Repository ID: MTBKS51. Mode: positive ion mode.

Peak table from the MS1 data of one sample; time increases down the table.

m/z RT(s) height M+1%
337.093 56 5.7e1 -
115.041 56 5.6e1 -
577.104 56 5.2e1 -
271.076 56 5.0e1 -
348.075 56 4.8e1 -
411.088 56 4.5e1 -
189.045 56 3.8e1 -
807.188 56 3.8e1 -
839.147 57 7.4e1 -
821.170 57 7.2e1 -
106.051 57 6.3e1 -
189.041 57 3.6e1 -
397.047 57 7.0e1 -
593.004 57 5.5e1 -
396.040 57 5.1e1 -
157.021 57 3.0e1 -
275.997 58 4.9e1 -
517.012 58 1.0e2 -
531.067 58 3.5e1 -
519.006 58 3.0e1 -
277.028 59 6.6e1 -
605.033 59 3.1e1 -
118.088 59 9.3e1 -
230.993 59 5.9e1 -
275.993 61 5.1e1 -
435.956 62 6.2e1 -
193.934 62 3.8e1 -
756.089 62 7.1e1 -
131.039 62 3.1e1 -
758.093 63 3.2e1 -
320.042 64 3.7e1 -
230.994 65 4.8e1 -
193.931 65 4.4e1 -
189.043 67 3.0e1 -
277.035 68 3.0e1 -
304.050 69 3.5e1 -
340.084 70 3.1e1 -
280.088 71 5.1e1 -
310.092 72 9.4e1 18
263.023 72 6.1e1 -
335.006 72 4.3e1 -
229.960 72 3.4e1 -
320.041 73 3.3e1 -
620.010 73 3.2e1 -
143.958 73 3.1e1 -
141.020 73 5.8e1 -
177.042 74 5.4e1 -
589.996 74 3.5e1 -
413.962 76 5.5e1 -
193.930 76 3.0e1 -
118.946 77 3.2e1 -
130.088 79 8.5e1 -
280.091 79 7.1e1 -
124.042 80 4.7e1 -
340.087 80 3.3e1 -
336.011 80 3.9e1 -
360.042 82 3.4e1 -
128.954 83 4.3e1 -
413.965 83 6.8e1 -
143.962 84 4.2e1 -
336.005 84 3.0e1 -
412.965 84 3.0e1 -
133.035 85 8.2e1 -
706.086 85 3.0e1 -
155.976 86 3.2e1 -
104.053 86 3.7e1 -
172.984 87 3.0e1 -
332.135 87 3.8e1 -
615.174 87 3.8e1 -
340.085 88 7.9e1 -
721.056 88 6.7e1 47
162.024 89 9.7e1 -
308.523 89 4.4e1 -
705.090 89 8.8e1 -
291.069 89 3.6e1 -
118.944 90 3.1e1 -
130.969 91 4.7e1 -
482.113 91 1.1e2 -
304.045 91 7.3e1 24
664.123 92 8.2e1 40
123.056 92 3.4e1 -
524.060 92 3.0e1 -
428.044 93 3.8e1 -
362.975 94 3.4e1 -
320.044 95 3.7e1 -
677.092 95 5.8e1 -
397.995 95 5.1e1 -
335.004 96 5.7e1 -
415.970 96 6.4e1 -
412.961 96 5.8e1 -
417.963 96 3.1e1 -
663.087 97 6.7e1 -
626.014 97 3.6e1 36
262.078 97 3.2e1 -
450.030 97 2.9e1 -
413.962 97 1.0e2 -
576.021 97 8.8e1 -
336.008 97 4.5e1 -
677.082 98 5.9e1 34
790.033 98 3.5e1 -
1052.091 98 7.7e1 42
692.046 98 6.3e1 -
315.996 98 4.1e1 -
320.040 98 3.8e1 -
719.086 98 3.0e1 -
360.046 99 1.1e2 -
282.086 99 3.1e1 -
319.050 99 3.4e1 -
413.969 100 1.0e2 -
304.048 100 9.4e1 -
335.010 100 4.4e1 -
336.013 100 5.1e1 -
326.973 102 8.9e1 -
256.968 103 6.7e1 -
143.963 103 4.5e1 -
215.948 103 4.0e1 -
228.011 103 3.3e1 -
213.970 103 3.3e1 -
228.971 104 1.1e2 -
308.091 107 4.7e1 -
173.143 110 5.6e1 -
355.079 113 8.9e1 15
165.059 113 8.3e1 -
312.133 113 6.8e1 -
538.133 113 5.7e1 35
136.078 113 4.6e1 -
165.055 114 7.7e1 -
275.567 114 3.9e1 -
298.569 114 3.5e1 -
113.026 114 3.8e1 -
170.047 115 3.4e1 -
145.934 117 4.2e1 -
143.963 117 3.2e1 -
241.158 118 3.5e1 -
449.227 118 3.1e1 -
130.011 120 3.6e1 -
138.094 121 4.7e1 -
143.039 122 3.6e1 -
149.046 122 3.8e1 -
164.078 123 8.9e1 -
116.072 123 6.9e1 -
148.054 123 5.4e1 -
152.059 123 3.6e1 -
158.005 124 8.7e1 -
392.117 125 4.3e1 -
102.128 125 3.7e1 -
140.036 125 3.9e1 -
130.008 126 3.6e1 -
112.969 128 3.4e1 -
143.960 130 3.3e1 -
112.965 130 3.3e1 -
286.096 131 4.9e1 -
229.155 131 3.1e1 -
319.051 134 9.0e1 -
282.157 134 6.9e1 -
318.048 134 6.5e1 -
145.052 134 3.9e1 -
306.104 135 8.1e1 -
427.978 135 3.6e1 -
132.049 136 4.6e1 -
130.010 138 3.9e1 -
158.003 141 8.6e1 -
186.960 143 8.1e1 -
145.932 144 3.0e1 -
183.973 144 5.0e1 -
568.169 144 4.9e1 -
117.040 145 5.8e1 -
414.015 145 4.8e1 -
163.044 145 4.7e1 -
164.074 146 9.1e1 -
358.001 147 8.2e1 -
359.010 147 6.8e1 -
322.109 147 4.4e1 -
102.015 147 3.8e1 -
143.037 147 3.2e1 -
111.045 148 3.9e1 -
138.057 148 3.8e1 -
247.131 149 3.6e1 -
111.980 149 3.0e1 -
127.041 152 1.1e2 -
327.054 152 6.0e1 -
109.030 152 4.3e1 -
311.078 152 8.4e1 -
342.006 152 5.7e1 -
310.079 153 6.9e1 -
241.057 153 1.1e2 -
167.093 154 9.4e1 -
131.048 154 3.3e1 9
149.062 155 3.1e1 -
111.984 157 3.2e1 -
252.074 159 5.7e1 -
158.081 159 6.3e1 -
195.126 159 3.3e1 -
162.057 161 4.1e1 -
112.967 162 3.3e1 -
114.971 163 3.2e1 -
112.963 164 3.3e1 -
182.047 165 3.3e1 -
298.018 165 3.2e1 -
282.982 165 1.1e2 -
